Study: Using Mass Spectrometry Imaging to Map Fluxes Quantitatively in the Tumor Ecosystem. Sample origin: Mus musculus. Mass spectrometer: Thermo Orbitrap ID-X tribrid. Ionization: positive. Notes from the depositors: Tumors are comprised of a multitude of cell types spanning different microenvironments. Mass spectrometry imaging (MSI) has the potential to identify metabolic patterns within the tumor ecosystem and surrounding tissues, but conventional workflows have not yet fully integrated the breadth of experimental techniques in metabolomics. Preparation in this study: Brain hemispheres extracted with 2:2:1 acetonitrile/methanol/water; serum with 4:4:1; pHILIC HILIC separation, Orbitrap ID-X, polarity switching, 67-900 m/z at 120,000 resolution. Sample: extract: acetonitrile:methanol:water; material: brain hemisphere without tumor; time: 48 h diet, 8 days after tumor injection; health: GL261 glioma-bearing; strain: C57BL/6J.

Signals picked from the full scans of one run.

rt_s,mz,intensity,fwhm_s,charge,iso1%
605,88.076,6.2e3,20,-,-
605,116.071,5.0e3,22,-,-
605,139.018,4.6e3,24,-,-
607,87.044,7.8e3,18,-,-
607,96.044,4.3e3,90,-,-
607,78.009,2.5e3,20,-,-
607,151.087,2.2e3,41,-,-
607,140.082,2.1e3,31,-,-
609,157.028,5.6e3,8,-,-
609,188.070,5.5e3,78,-,-
609,99.055,4.8e3,27,-,-
609,90.021,2.5e3,47,-,-
611,91.029,4.9e4,37,1,13
611,123.964,1.0e4,20,-,-
611,454.858,8.6e3,255,-,-
611,100.076,6.9e3,14,-,-
611,111.092,4.7e3,29,-,-
611,123.080,4.5e3,12,-,-
611,152.082,4.0e3,82,-,-
611,86.096,3.8e3,10,-,-
611,173.081,3.4e3,78,-,-
611,106.052,3.2e3,14,-,-
611,269.107,2.4e3,27,-,-
611,100.039,2.4e3,149,-,-
613,212.092,3.7e4,16,-,-
613,86.060,1.5e4,18,-,-
613,177.975,1.1e4,29,-,-
613,113.107,7.6e3,18,-,-
613,161.165,5.4e3,8,-,-
613,157.028,5.0e3,26,-,-
613,102.055,4.1e3,18,-,-
613,126.055,4.1e3,115,-,-
613,129.066,3.1e3,88,-,-
613,116.107,2.9e3,16,-,-
613,592.825,2.3e3,22,-,-
615,352.928,4.1e4,57,-,-
615,74.096,3.8e4,26,1,10
615,114.091,9.6e3,25,-,-
615,236.934,7.1e3,12,-,-
615,206.154,4.0e3,41,-,-
615,427.378,2.4e3,78,-,-
617,193.998,4.4e4,14,-,-
617,132.077,1.4e4,6,-,-
617,139.123,1.1e4,22,-,-
617,164.067,2.3e3,74,-,-
617,149.060,2.3e3,39,-,-
619,100.076,6.5e3,20,-,-
619,152.071,6.4e3,12,-,-
619,199.987,5.1e3,82,-,-
619,111.055,4.1e3,22,-,-
619,123.040,2.5e3,35,-,-
619,244.191,2.5e3,123,-,-
621,212.092,3.0e4,12,-,-
621,121.086,9.4e3,24,-,-
621,190.107,8.9e3,16,-,-
621,314.915,6.8e3,193,-,-
621,89.060,6.4e3,22,-,-
621,103.075,5.9e3,27,-,-
621,93.045,5.8e3,20,-,-
621,145.985,5.5e3,18,-,-
621,99.055,5.2e3,22,-,-
621,152.092,5.1e3,27,-,-
621,115.123,4.3e3,41,-,-
621,113.071,4.2e3,20,-,-
621,132.056,3.8e3,24,-,-
621,106.053,2.8e3,31,-,-
621,147.984,2.7e3,41,-,-
621,133.097,2.6e3,18,-,-
621,120.081,2.3e3,76,-,-
623,110.071,8.5e3,39,-,-
623,72.081,6.3e3,18,-,-
623,116.071,6.0e3,37,-,-
623,88.076,5.7e3,27,-,-
623,199.180,4.9e3,113,-,-
623,97.076,2.8e3,18,-,-
623,69.033,2.3e3,28,-,-
623,629.838,2.2e3,49,-,-
625,246.181,2.0e4,14,-,-
625,131.118,6.7e3,28,-,-
625,102.055,3.5e3,8,-,-
625,376.921,2.4e3,33,-,-
625,590.800,2.2e3,31,-,-
627,202.924,4.0e3,98,-,-
627,116.002,3.8e3,18,-,-
627,91.054,3.6e3,12,-,-
629,145.134,1.5e4,73,-,-
629,95.060,5.8e3,18,-,-
629,123.080,5.3e3,20,-,-
629,103.955,3.3e3,10,-,-
629,116.107,3.2e3,37,-,-
629,138.066,2.7e3,167,-,-
629,551.885,2.1e3,14,-,-
631,102.128,4.3e4,69,-,-
631,104.107,2.5e4,8,-,-
631,137.071,1.4e4,8,-,-
631,161.128,1.0e4,10,-,-
631,161.165,9.5e3,33,-,-
631,113.107,8.2e3,22,-,-
631,131.118,6.2e3,10,-,-
631,152.071,6.1e3,8,-,-
631,130.050,5.8e3,31,-,-
631,144.102,4.9e3,16,-,-
631,86.096,4.6e3,20,-,-
631,148.060,4.3e3,51,-,-
631,255.097,4.1e3,20,-,-
631,171.149,4.0e3,35,-,-
631,172.116,3.6e3,104,-,-
631,190.067,3.1e3,82,-,-
631,83.085,2.6e3,10,-,-
631,82.048,2.5e3,61,-,-
633,212.092,4.5e4,8,-,-
633,100.112,3.7e4,27,-,-
633,163.133,5.1e3,45,-,-
633,147.113,3.0e3,12,-,-
633,228.196,2.8e3,137,-,-
633,395.891,2.6e3,39,-,-
633,460.837,2.5e3,45,-,-
633,269.107,2.4e3,12,-,-
633,154.061,2.2e3,53,-,-
635,74.096,3.7e4,10,-,-
635,92.036,1.3e4,14,-,-
635,100.111,9.2e3,20,-,-
635,236.934,7.5e3,22,-,-
635,374.910,5.4e3,113,-,-
635,494.851,5.1e3,163,-,-
635,109.076,3.7e3,31,-,-
637,121.966,2.5e4,96,-,-
637,574.827,2.5e4,260,1,8
637,123.964,1.1e4,35,-,-
637,114.091,9.0e3,10,-,-
637,612.812,7.9e3,200,-,-
637,72.081,6.8e3,18,-,-
637,132.102,5.5e3,29,-,-
637,91.054,4.0e3,20,-,-
637,115.123,4.0e3,12,-,-
637,113.071,3.5e3,8,-,-
637,105.954,3.4e3,106,-,-
637,127.050,2.7e3,90,-,-
637,552.885,2.3e3,53,-,-
637,450.849,2.3e3,20,-,-
639,138.091,1.9e4,207,-,-
639,139.123,1.2e4,20,-,-
639,100.076,5.7e3,8,-,-
639,89.060,5.4e3,25,-,-
639,123.080,4.6e3,8,-,-
639,118.065,4.3e3,59,-,-
639,111.055,4.2e3,41,-,-
639,162.009,4.0e3,49,-,-
639,84.044,3.7e3,39,-,-
639,352.922,3.6e3,18,-,-
639,125.107,3.6e3,37,-,-
639,476.840,3.5e3,27,-,-
639,317.015,2.7e3,23,-,-
639,290.269,2.4e3,35,-,-
639,729.811,2.3e3,35,-,-
639,193.133,2.2e3,27,-,-
641,112.051,1.0e4,37,-,-
641,83.060,7.5e3,31,-,-
641,95.060,7.4e3,22,-,-
641,139.018,4.2e3,31,-,-
641,110.060,3.9e3,88,-,-
641,97.991,3.4e3,12,-,-
641,200.128,2.3e3,98,-,-
643,131.118,7.5e3,18,-,-
643,111.092,6.5e3,25,-,-
643,170.117,5.0e3,12,-,-
643,103.075,4.8e3,12,-,-
643,75.100,4.7e3,20,-,-
643,198.149,2.8e3,45,-,-
643,146.081,2.6e3,41,-,-
644,130.159,1.6e4,106,-,-
644,105.045,1.2e4,39,-,-
644,158.154,9.2e3,31,-,-
644,792.747,5.4e3,84,-,-
644,157.028,4.6e3,27,-,-
644,123.080,4.1e3,16,-,-
644,125.071,4.0e3,78,-,-
644,436.847,2.9e3,14,-,-
644,118.086,2.8e3,23,-,-
644,672.778,2.2e3,27,-,-
646,188.070,5.9e3,98,-,-
646,93.045,5.7e3,18,-,-
646,397.993,2.6e3,184,-,-
646,200.957,2.6e3,35,-,-
646,365.207,2.3e3,23,-,-
650,103.075,5.5e3,14,-,-
650,159.113,3.3e3,39,-,-
650,123.040,2.7e3,70,-,-
652,122.095,1.6e4,14,-,-
652,634.794,6.7e3,118,-,-
652,130.050,3.5e3,14,-,-
652,170.117,3.3e3,10,-,-
654,93.040,8.1e3,25,-,-
654,116.143,4.6e3,20,-,-
654,145.985,4.5e3,18,-,-
654,173.081,3.1e3,22,-,-
654,151.087,2.2e3,29,-,-
656,74.096,3.4e4,27,-,-
656,254.949,1.7e4,285,-,-
656,236.934,7.4e3,16,-,-
656,152.071,7.1e3,37,-,-
656,111.092,5.7e3,25,-,-
658,89.060,6.7e3,12,-,-
658,116.071,6.0e3,14,-,-
658,99.055,5.4e3,31,-,-
658,86.096,5.3e3,35,-,-
658,130.050,5.3e3,16,-,-
658,110.071,5.3e3,31,-,-
658,97.065,2.2e3,27,-,-
660,178.975,1.3e4,43,-,-
660,104.107,7.8e3,23,-,-
660,131.118,7.7e3,18,-,-
660,95.060,7.5e3,18,-,-
660,130.109,5.3e3,10,-,-
660,139.018,4.9e3,8,-,-
660,148.060,4.7e3,43,-,-
660,191.091,4.7e3,177,-,-
660,151.061,4.2e3,37,-,-
660,151.096,3.8e3,94,-,-
660,96.044,3.8e3,22,-,-
660,173.081,3.5e3,10,-,-
660,92.032,2.6e3,51,-,-
662,84.081,6.2e3,12,-,-
662,199.987,4.0e3,100,-,-
664,147.113,3.1e4,16,1,5
664,499.041,4.6e3,12,-,-
664,213.073,3.8e3,69,-,-
666,145.134,1.8e4,39,-,-
666,130.086,1.4e4,18,-,-
666,114.091,1.0e4,25,-,-
666,86.060,6.2e3,16,-,-
666,116.071,5.0e3,10,-,-
666,171.149,3.6e3,20,-,-
666,154.086,3.5e3,23,-,-
666,144.065,3.5e3,27,-,-
666,114.055,3.1e3,104,-,-
666,137.060,2.9e3,59,-,-
666,198.124,2.4e3,31,-,-
666,146.081,2.3e3,16,-,-
666,90.055,2.3e3,18,-,-
666,112.087,2.3e3,74,-,-
668,136.062,2.4e4,250,-,-
668,190.107,1.0e4,23,-,-
668,121.086,9.9e3,55,-,-
668,72.081,7.5e3,23,-,-
668,88.076,7.0e3,35,-,-
668,132.102,5.7e3,27,-,-
668,93.045,5.1e3,14,-,-
668,170.117,4.4e3,14,-,-
668,195.123,4.3e3,139,-,-
668,116.002,4.0e3,51,-,-
668,152.082,3.8e3,18,-,-
668,102.055,3.5e3,33,-,-
668,105.070,3.2e3,20,-,-
668,203.183,3.1e3,168,-,-
668,164.067,2.9e3,120,-,-
668,124.059,2.7e3,14,-,-
668,97.076,2.6e3,20,-,-
668,464.884,2.5e3,25,-,-
668,90.021,2.5e3,53,-,-
668,217.998,2.3e3,23,-,-
668,160.097,2.2e3,31,-,-
670,130.109,1.3e4,20,-,-
670,123.100,5.4e3,18,-,-
670,124.039,2.9e3,142,-,-
670,124.087,2.4e3,122,-,-
672,129.102,2.6e3,84,-,-
674,352.928,3.6e4,20,-,-
674,178.975,1.1e4,14,-,-
674,152.071,6.0e3,24,-,-
674,91.054,3.1e3,25,-,-
676,112.051,1.2e4,27,-,-
676,111.092,4.8e3,8,-,-
676,125.071,3.7e3,20,-,-
676,146.081,3.0e3,20,-,-
676,588.838,2.7e3,29,-,-
678,146.980,5.0e4,8,-,-
678,139.123,1.1e4,25,-,-
678,115.087,1.1e4,18,-,-
678,87.044,9.7e3,63,-,-
678,190.107,8.8e3,8,-,-
678,83.060,7.1e3,53,-,-
678,100.076,6.7e3,18,-,-
678,88.076,5.7e3,14,-,-
678,151.061,4.7e3,10,-,-
678,93.045,4.7e3,33,-,-
678,100.112,4.0e3,16,-,-
678,97.991,3.8e3,22,-,-
678,90.055,3.6e3,16,-,-
678,126.055,3.5e3,18,-,-
678,97.076,3.5e3,18,-,-
678,196.133,2.6e3,35,-,-
680,193.998,4.1e4,86,-,-
680,177.975,1.3e4,18,-,-
680,123.964,1.0e4,25,-,-
680,114.091,9.6e3,12,-,-
680,131.118,7.1e3,16,-,-
680,86.060,6.5e3,24,-,-
680,132.102,6.1e3,47,-,-
680,139.018,5.5e3,22,-,-
680,170.117,5.0e3,16,-,-
680,199.180,4.4e3,8,-,-
680,166.086,3.6e3,14,-,-
680,118.065,3.5e3,25,-,-
680,115.123,3.0e3,31,-,-
680,126.091,2.9e3,55,-,-
680,436.847,2.6e3,76,-,-
680,588.827,2.4e3,108,-,-
680,629.838,2.2e3,14,-,-
682,81.045,4.1e4,24,-,-
682,155.070,3.2e3,116,-,-
682,134.081,2.3e3,31,-,-
684,146.980,4.8e4,12,-,-
684,173.477,1.2e4,88,-,-
684,113.107,7.4e3,18,-,-
684,158.154,7.2e3,31,-,-
684,103.956,4.9e3,35,-,-
684,105.054,4.1e3,16,-,-
684,84.044,3.7e3,12,-,-
684,109.076,3.3e3,14,-,-
684,103.131,2.6e3,39,-,-
684,204.089,2.3e3,12,-,-
684,236.149,2.2e3,41,-,-
686,190.107,9.8e3,8,-,-
686,116.071,7.4e3,18,-,-
686,95.060,6.2e3,31,-,-
686,103.075,6.1e3,18,-,-
686,214.927,5.7e3,26,-,-
686,156.077,5.1e3,41,-,-
686,99.055,4.9e3,20,-,-
686,113.071,4.4e3,31,-,-
686,111.092,4.3e3,8,-,-
686,145.985,4.1e3,27,-,-
686,78.009,3.7e3,61,-,-
686,86.096,3.2e3,24,-,-
686,128.082,3.0e3,82,-,-
686,212.212,2.9e3,10,-,-
686,239.149,2.6e3,200,-,-
686,322.186,2.6e3,96,-,-
687,112.051,8.9e3,20,-,-
687,88.076,6.5e3,12,-,-
687,100.076,5.0e3,12,-,-
687,123.100,4.6e3,8,-,-
687,163.133,4.5e3,22,-,-
687,130.050,4.2e3,29,-,-
687,203.139,3.9e3,110,-,-
687,111.055,3.7e3,29,-,-
687,158.092,3.6e3,12,-,-
687,98.071,2.6e3,35,-,-
687,176.116,2.5e3,8,-,-
689,74.096,4.1e4,14,-,-
689,352.928,3.7e4,85,-,-
689,175.116,2.7e4,8,-,-
689,146.978,9.2e3,45,-,-
689,236.934,8.4e3,31,-,-
689,123.080,4.8e3,41,-,-
689,396.890,2.8e3,33,-,-
691,123.964,8.8e3,10,-,-
691,116.071,6.8e3,12,-,-
691,157.028,5.2e3,49,-,-
691,137.046,4.3e3,41,-,-
691,125.071,4.1e3,8,-,-
691,147.113,3.7e3,24,-,-
691,70.065,2.4e3,39,-,-
693,122.095,1.4e4,24,-,-
693,139.123,1.1e4,8,-,-
693,151.096,3.3e3,35,-,-
693,189.135,2.3e3,12,-,-
695,90.091,1.7e4,252,-,-
695,80.049,1.2e4,33,-,-
695,158.154,6.7e3,16,-,-
695,89.060,4.8e3,14,-,-
695,168.069,4.4e3,14,-,-
695,100.112,4.4e3,14,-,-
695,110.071,4.2e3,26,-,-
695,116.143,4.0e3,16,-,-
695,97.991,3.9e3,14,-,-
695,102.055,3.7e3,12,-,-
695,151.061,3.4e3,12,-,-
695,84.044,3.2e3,12,-,-
695,290.269,2.6e3,35,-,-
695,78.009,2.5e3,14,-,-
695,190.067,2.2e3,18,-,-
697,146.980,4.6e4,8,-,-
697,93.040,6.0e3,24,-,-
697,139.018,5.7e3,41,-,-
697,116.002,5.6e3,49,-,-
697,162.009,5.6e3,27,-,-
697,195.123,4.8e3,47,-,-
697,173.081,4.3e3,33,-,-
697,170.117,4.1e3,16,-,-
697,86.096,3.8e3,10,-,-
697,91.054,3.8e3,14,-,-
697,118.086,3.7e3,53,-,-
697,109.076,3.2e3,45,-,-
697,400.244,2.6e3,14,-,-
697,252.109,2.1e3,18,-,-
699,114.091,7.5e3,14,-,-
699,103.075,6.2e3,16,-,-
699,111.092,4.8e3,14,-,-
